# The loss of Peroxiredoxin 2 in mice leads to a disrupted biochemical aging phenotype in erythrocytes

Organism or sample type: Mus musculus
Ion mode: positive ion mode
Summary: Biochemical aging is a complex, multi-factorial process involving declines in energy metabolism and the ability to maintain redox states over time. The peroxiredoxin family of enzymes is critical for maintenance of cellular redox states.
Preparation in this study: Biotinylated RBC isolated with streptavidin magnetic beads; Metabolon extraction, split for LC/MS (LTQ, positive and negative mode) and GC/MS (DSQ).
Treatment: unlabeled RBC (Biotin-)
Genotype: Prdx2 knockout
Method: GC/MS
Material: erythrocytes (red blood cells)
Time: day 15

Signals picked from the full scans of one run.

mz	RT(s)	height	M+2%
206.0	604	9.5e4	-
72.2	605	1.0e5	-
241.3	606	7.7e4	-
145.3	606	7.0e4	-
241.1	607	1.5e5	-
229.1	607	1.0e5	-
132.9	607	1.0e5	-
256.5	607	8.5e4	-
71.7	607	7.3e4	-
213.4	607	6.2e4	-
273.2	607	1.2e5	-
258.3	607	1.1e5	-
229.4	607	8.0e4	-
140.3	607	7.5e4	-
69.1	607	6.3e4	-
174.2	607	2.1e5	-
200.2	607	9.6e4	-
281.1	608	9.2e4	-
146.2	608	1.1e5	-
146.6	609	1.4e5	-
191.1	609	8.9e4	-
142.2	610	1.4e5	-
70.1	610	8.9e4	-
156.7	610	8.2e4	-
257.3	610	7.1e4	-
158.3	610	6.7e4	-
157.2	610	3.0e5	-
77.2	610	9.8e4	-
205.6	610	8.1e4	-
282.2	611	6.3e4	-
149.0	611	7.2e4	-
96.2	611	6.1e4	-
281.3	612	1.0e5	-
190.6	613	7.9e4	-
96.1	613	7.5e4	-
206.6	614	1.6e5	-
206.0	614	7.8e4	-
76.1	615	6.7e4	-
72.4	616	6.2e4	-
96.1	616	8.1e4	-
